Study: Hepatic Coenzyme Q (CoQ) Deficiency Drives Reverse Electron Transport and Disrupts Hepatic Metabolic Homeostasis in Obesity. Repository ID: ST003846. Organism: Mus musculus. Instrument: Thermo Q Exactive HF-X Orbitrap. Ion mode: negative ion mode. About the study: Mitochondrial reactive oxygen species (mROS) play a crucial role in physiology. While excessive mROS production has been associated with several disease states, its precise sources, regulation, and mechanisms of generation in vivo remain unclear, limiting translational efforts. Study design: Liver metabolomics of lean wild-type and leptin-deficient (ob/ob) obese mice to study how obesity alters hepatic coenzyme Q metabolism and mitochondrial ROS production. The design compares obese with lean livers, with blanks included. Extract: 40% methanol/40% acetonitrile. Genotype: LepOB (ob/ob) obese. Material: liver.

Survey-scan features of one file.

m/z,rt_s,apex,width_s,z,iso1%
212.926,548,2.4e4,10,-,-
261.952,548,2.3e4,11,-,-
197.902,548,1.9e4,14,-,-
295.887,548,1.6e4,9,-,-
200.950,548,1.6e4,7,-,-
282.955,548,1.6e4,9,-,-
359.970,548,1.5e4,11,-,-
432.831,548,1.5e4,7,-,-
314.894,550,1.9e5,10,-,-
260.953,550,1.7e5,11,-,-
117.929,550,1.6e5,30,-,-
352.856,550,9.1e4,13,1,30
294.887,550,6.8e4,10,-,-
274.879,550,6.4e4,17,-,-
258.957,550,3.5e4,10,-,-
159.894,550,3.3e4,9,-,-
315.893,550,3.1e4,10,-,-
98.956,550,2.9e4,11,-,-
338.930,550,2.9e4,10,-,-
275.879,550,1.5e4,18,-,-
240.871,551,1.7e5,34,-,-
312.898,551,1.4e5,11,-,-
238.870,551,1.2e5,21,-,-
237.871,551,1.0e5,34,-,-
234.872,551,9.3e4,35,-,-
147.030,551,6.7e4,26,-,-
242.873,551,5.6e4,35,-,-
236.871,551,5.5e4,35,-,-
311.015,551,2.9e4,6,-,-
88.988,551,2.9e4,37,-,-
211.001,551,2.5e4,6,-,-
215.937,551,2.4e4,20,-,-
313.897,551,2.3e4,13,-,-
315.927,551,1.9e4,16,-,-
315.849,551,1.9e4,15,-,-
430.834,551,1.5e4,16,-,-
345.011,553,1.9e5,6,-,-
405.032,553,1.5e5,6,-,-
427.014,553,1.2e5,6,-,-
103.957,553,1.0e5,49,-,-
300.049,553,5.1e4,4,-,-
448.996,553,3.5e4,6,-,-
111.020,553,2.0e4,20,-,-
168.043,554,3.4e4,7,-,-
210.029,555,9.0e4,4,-,-
232.979,557,1.5e5,44,-,-
95.980,557,1.1e5,61,-,-
162.960,557,1.0e5,41,-,-
270.943,557,9.6e4,19,-,-
188.940,557,8.5e4,39,-,-
228.932,557,7.8e4,15,-,-
286.974,557,7.6e4,17,-,-
310.935,557,5.3e4,13,-,-
103.004,557,4.4e4,17,-,-
352.946,557,4.4e4,6,-,-
328.984,557,4.2e4,16,-,-
346.929,557,3.8e4,16,-,-
304.918,557,3.5e4,7,-,-
174.962,557,3.4e4,40,-,-
368.977,557,3.4e4,10,-,-
144.976,557,3.3e4,23,-,-
294.904,557,2.5e4,16,-,-
318.848,557,2.1e4,17,-,-
428.932,557,2.1e4,10,-,-
157.873,557,2.0e4,10,-,-
392.938,557,1.9e4,12,-,-
192.879,557,1.9e4,17,-,-
376.907,557,1.8e4,16,-,-
386.921,557,1.8e4,14,-,-
321.130,557,1.7e4,12,-,-
345.016,557,1.6e4,12,-,-
334.896,557,1.5e4,16,-,-
201.020,557,1.5e4,20,-,-
347.040,558,1.7e5,7,1,11
85.030,560,1.7e5,10,-,-
273.891,560,1.2e5,7,-,-
282.020,560,9.5e4,4,-,-
111.009,560,8.6e4,10,-,-
598.021,560,8.5e4,4,-,-
208.935,560,6.1e4,12,-,-
239.872,560,5.8e4,34,-,-
669.033,560,4.7e4,7,-,-
691.016,560,4.7e4,7,-,-
177.903,560,3.6e4,10,-,-
606.003,560,3.4e4,6,-,-
274.891,560,2.8e4,7,-,-
684.998,560,2.7e4,7,-,-
351.868,560,1.8e4,9,-,-
203.056,560,1.6e4,24,-,-
288.908,560,1.6e4,20,-,-
316.848,560,1.5e4,26,-,-
609.012,561,1.7e5,6,1,14
445.053,561,1.6e5,6,-,-
630.994,561,5.9e4,6,-,-
155.947,561,5.6e4,25,1,12
292.946,561,5.6e4,26,-,-
310.902,561,4.9e4,20,-,-
292.892,561,4.7e4,22,-,-
203.835,561,4.3e4,34,-,-
663.016,561,4.1e4,6,-,-
197.994,561,3.6e4,16,-,-
503.162,561,3.4e4,12,1,15
598.523,561,3.0e4,6,-,-
178.984,561,2.2e4,12,-,-
609.514,561,1.9e4,6,-,-
714.977,561,1.8e4,7,-,-
210.932,561,1.7e4,7,-,-
250.982,561,1.6e4,12,-,-
257.016,561,1.5e4,14,-,-
112.923,563,1.1e5,26,-,-
235.954,563,4.0e4,22,-,-
256.961,563,3.5e4,15,-,-
221.031,563,2.5e4,19,-,-
278.001,563,2.4e4,9,-,-
141.048,563,1.7e4,6,-,-
114.902,564,4.7e4,23,-,-
114.921,564,4.3e4,26,-,-
233.924,564,4.1e4,34,-,-
563.183,564,2.5e4,12,-,-
154.028,564,2.1e4,7,-,-
116.918,564,1.8e4,27,-,-
390.056,566,3.0e4,6,-,-
232.764,566,1.7e4,10,-,-
156.912,567,1.8e5,25,-,-
158.911,567,5.8e4,26,-,-
175.025,569,4.7e4,6,-,-
174.947,570,1.4e5,15,-,-
282.958,570,9.0e4,24,-,-
200.955,570,5.0e4,23,-,-
254.959,570,4.6e4,15,-,-
159.894,570,4.1e4,8,-,-
298.932,570,3.8e4,15,-,-
194.947,570,3.6e4,11,-,-
364.961,570,3.1e4,24,-,-
358.944,570,3.1e4,24,-,-
304.940,570,2.6e4,22,-,-
158.893,570,2.5e4,13,-,-
194.938,570,2.2e4,18,-,-
320.914,570,2.1e4,14,-,-
336.887,570,1.8e4,14,-,-
103.957,571,1.3e5,19,-,-
260.976,571,1.1e5,21,-,-
216.929,571,7.4e4,13,-,-
162.894,571,7.3e4,13,-,-
276.941,571,5.8e4,23,-,-
160.893,571,4.7e4,15,-,-
156.895,571,3.9e4,13,-,-
240.947,571,3.8e4,24,-,-
164.896,571,3.1e4,11,-,-
260.892,571,3.0e4,14,-,-
313.931,571,2.8e4,20,-,-
176.936,571,2.5e4,13,-,-
146.966,571,2.4e4,7,-,-
161.894,571,2.4e4,14,-,-
198.918,571,2.0e4,13,-,-
342.896,571,2.0e4,10,-,-
336.879,571,2.0e4,15,-,-
224.916,571,1.8e4,17,-,-
358.869,571,1.6e4,10,-,-
337.083,573,7.0e4,10,-,-
238.878,573,2.8e4,39,-,-
176.895,574,5.7e4,7,-,-
275.125,574,2.8e4,6,-,-
194.757,574,2.0e4,17,-,-
194.957,574,1.9e4,15,-,-
146.909,574,1.8e4,44,-,-
334.126,574,1.6e4,7,-,-
96.960,576,1.9e5,5,-,-
118.927,576,1.3e5,8,-,-
222.015,576,5.6e4,8,-,-
218.942,576,2.8e4,14,-,-
259.971,576,2.5e4,6,-,-
326.000,576,2.2e4,6,-,-
274.879,577,1.6e5,14,-,-
350.861,577,1.3e5,17,1,26
134.895,577,1.1e5,14,-,-
196.904,577,1.0e5,15,1,17
314.930,577,8.6e4,14,1,16
144.916,577,7.2e4,22,-,-
270.889,577,7.0e4,13,-,-
255.881,577,6.5e4,24,-,-
276.875,577,6.3e4,13,1,20
395.088,577,4.7e4,5,-,-
177.903,577,3.7e4,24,-,-
100.926,577,3.1e4,21,-,-
304.018,577,3.0e4,6,-,-
145.914,577,2.2e4,17,-,-
354.853,577,2.1e4,13,-,-
278.932,577,2.1e4,20,-,-
126.905,577,2.0e4,47,-,-
615.038,577,1.6e4,5,-,-
332.850,577,1.6e4,9,-,-
216.854,577,1.5e4,9,-,-
237.953,578,6.7e4,15,1,13
146.046,578,4.1e4,7,-,-
651.118,578,4.0e4,5,-,-
136.892,578,3.0e4,14,-,-
234.959,578,2.4e4,14,-,-
200.893,578,2.2e4,14,-,-
156.945,578,1.6e4,36,-,-
428.838,578,1.6e4,20,-,-
306.919,578,1.5e4,24,-,-
194.857,579,3.4e4,8,-,-
141.921,579,3.4e4,21,-,-
187.906,579,2.6e4,22,-,-
97.931,579,1.5e4,21,-,-
193.911,581,1.8e4,18,-,-
384.033,583,6.7e4,7,-,-
211.002,583,1.7e4,10,-,-
466.036,583,1.5e4,7,-,-
371.036,585,1.6e4,6,-,-
242.965,585,1.6e4,7,-,-
261.038,587,1.8e4,9,-,-
273.891,590,1.3e5,23,1,17
351.869,590,1.7e4,8,-,-
338.067,591,1.2e5,11,-,-
519.157,591,7.2e4,13,1,16
212.033,591,6.6e4,10,-,-
195.914,591,3.3e4,33,-,-
252.486,591,2.7e4,7,-,-
428.478,591,1.6e4,27,-,-
738.006,593,2.3e4,26,-,-
317.922,593,1.6e4,21,-,-
505.979,593,1.6e4,7,-,-
448.004,594,1.1e5,10,-,-
319.044,594,3.9e4,9,-,-
181.917,594,3.9e4,11,-,-
205.036,594,3.1e4,11,-,-
733.038,594,2.6e4,9,-,-
137.908,594,2.6e4,12,-,-
649.092,594,1.6e4,13,-,-
304.061,595,1.3e5,9,-,-
684.050,595,1.2e5,8,2,50
321.993,595,8.5e4,9,-,-
366.991,595,6.3e4,8,-,-
354.499,595,5.9e4,8,-,-
697.043,595,5.8e4,9,-,-
306.067,595,5.8e4,9,2,20
672.560,595,5.6e4,6,-,-
312.898,595,5.0e4,11,1,25
673.560,595,4.9e4,8,1,30
306.076,595,4.6e4,9,-,-
201.855,595,4.1e4,38,-,-
323.991,595,3.7e4,9,-,-
320.985,595,3.5e4,8,-,-
792.020,595,3.3e4,8,-,-
705.033,595,2.9e4,8,2,101
395.501,595,2.9e4,13,-,-
184.986,595,2.8e4,10,-,-
732.037,595,2.8e4,9,-,-
523.990,595,2.7e4,8,-,-
239.970,595,2.6e4,9,-,-
692.033,595,2.4e4,6,-,-
346.517,595,2.3e4,6,-,-
571.023,595,2.3e4,8,1,53
367.999,595,1.9e4,8,-,-
229.877,595,1.8e4,18,-,-
772.029,595,1.7e4,10,-,-
227.879,595,1.7e4,20,-,-
778.044,595,1.7e4,10,-,-
582.014,595,1.5e4,8,-,-
676.054,596,1.5e5,9,1,22
633.127,596,1.4e5,9,1,20
334.026,596,1.2e5,21,2,21
179.919,596,1.2e5,40,-,-
138.965,596,1.0e5,22,-,-
82.030,596,1.0e5,42,-,-
683.051,596,1.0e5,6,2,65
92.977,596,9.0e4,18,-,-
716.024,596,8.6e4,10,1,41
179.038,596,8.4e4,60,-,-
207.830,596,6.2e4,33,-,-
260.071,596,5.5e4,9,-,-
776.046,596,5.2e4,9,-,-
251.838,596,5.2e4,37,-,-
695.543,596,4.8e4,8,1,43
203.853,596,4.5e4,34,-,-
273.886,596,4.5e4,20,-,-
337.522,596,4.0e4,9,2,27
670.062,596,3.9e4,19,2,97
694.543,596,3.8e4,8,-,-
655.109,596,3.6e4,17,-,-
355.498,596,3.5e4,6,-,-
270.856,596,3.4e4,28,-,-
368.989,596,3.2e4,8,-,-
94.975,596,3.0e4,17,-,-
770.029,596,2.7e4,9,-,-
135.929,596,2.6e4,36,-,-
698.036,596,2.5e4,6,-,-
272.854,596,2.5e4,15,-,-
398.509,596,2.4e4,21,-,-
272.089,596,2.4e4,6,-,-
135.093,596,2.2e4,139,-,-
703.022,596,2.2e4,5,-,-
417.322,596,2.0e4,8,-,-
140.925,596,1.9e4,12,-,-
247.007,596,1.9e4,22,-,-
241.968,596,1.9e4,8,-,-
677.092,596,1.8e4,26,-,-
739.008,596,1.8e4,8,-,-
702.024,596,1.8e4,9,-,-
736.042,596,1.7e4,9,-,-
674.576,596,1.7e4,12,-,-
406.491,596,1.6e4,6,-,-
209.828,596,1.6e4,26,-,-
568.015,596,1.6e4,6,-,-
202.860,596,1.6e4,29,-,-
185.868,596,1.6e4,8,-,-
157.051,596,1.6e4,78,-,-
326.043,596,1.6e4,10,-,-
743.029,596,1.6e4,5,-,-
157.872,598,2.2e4,9,-,-
417.487,598,1.8e4,13,-,-
429.477,598,1.6e4,8,-,-
182.940,598,1.5e4,28,-,-
187.953,598,1.5e4,22,-,-
161.885,603,3.2e4,20,-,-
161.884,603,1.7e4,21,-,-
221.801,604,2.0e5,37,-,-
116.900,604,1.9e5,28,-,-
159.887,604,1.1e5,17,-,-
82.030,604,9.9e4,30,-,-
118.897,604,6.4e4,28,-,-
122.985,604,4.6e4,10,-,-
333.530,604,4.1e4,13,-,-
182.059,604,3.9e4,10,-,-
244.059,604,3.7e4,13,-,-
689.048,604,2.8e4,30,-,-
280.036,604,2.3e4,13,-,-
324.083,604,2.3e4,8,-,-
428.068,604,1.9e4,12,-,-
182.922,604,1.7e4,16,-,-
142.979,604,1.5e4,29,-,-
138.860,606,1.5e5,29,-,-
116.899,606,1.3e5,30,-,-
604.070,606,5.3e4,5,-,-
180.924,606,4.3e4,38,-,-
341.026,606,3.9e4,6,-,-
293.176,606,3.6e4,57,-,-
246.848,606,2.8e4,36,-,-
346.065,606,2.5e4,13,-,-
335.025,606,1.9e4,30,-,-
120.020,606,1.8e4,43,-,-
256.809,606,1.8e4,25,-,-
268.851,606,1.5e4,40,-,-
200.955,607,2.5e4,16,-,-
202.946,607,2.1e4,18,-,-
80.012,607,1.5e4,26,-,-
289.115,608,1.4e5,6,1,12
227.794,608,2.6e4,37,-,-
100.986,609,1.2e5,72,-,-
212.800,609,6.5e4,28,-,-
180.935,609,3.5e4,34,-,-
311.097,609,1.8e4,5,-,-
114.920,611,1.7e5,33,-,-
236.759,611,1.7e5,21,-,-
160.908,611,1.5e5,33,-,-
90.971,611,1.2e5,47,-,-
116.918,611,6.8e4,36,-,-
87.045,611,6.8e4,150,-,-
155.874,611,6.5e4,113,-,-
178.816,611,5.3e4,29,-,-
197.994,611,4.9e4,36,-,-
221.031,611,3.5e4,26,-,-
176.817,611,3.4e4,32,-,-
182.989,611,2.8e4,103,-,-
194.877,611,2.7e4,17,-,-
309.087,611,2.7e4,6,-,-
218.922,611,2.2e4,28,-,-
122.022,611,1.9e4,34,-,-
94.956,611,1.8e4,16,-,-
292.767,611,1.8e4,20,-,-
174.913,611,1.6e4,38,-,-
254.811,611,1.6e4,25,-,-
197.093,611,1.6e4,18,-,-
179.038,612,8.6e4,166,-,-
214.798,612,6.2e4,28,-,-
149.109,612,4.9e4,189,-,-
198.990,612,3.6e4,30,-,-
216.924,612,3.5e4,50,-,-
238.757,612,3.2e4,22,-,-
216.796,612,3.1e4,30,-,-
132.840,612,1.7e4,21,-,-
138.946,612,1.7e4,34,-,-
192.879,613,5.5e4,29,-,-
133.077,613,2.6e4,41,-,-
358.944,613,1.9e4,46,-,-
182.933,613,1.5e4,11,-,-
134.895,613,1.5e4,8,-,-
371.538,614,6.8e4,8,-,-
156.999,614,2.3e4,47,-,-
194.877,614,2.3e4,20,-,-
157.872,614,2.1e4,20,-,-
265.075,614,1.9e4,39,-,-
240.947,614,1.9e4,46,-,-
196.055,614,1.7e4,35,-,-
334.939,614,1.5e4,27,-,-
282.958,616,4.4e4,43,-,-
345.016,616,1.8e4,96,-,-
135.971,616,1.6e4,211,-,-
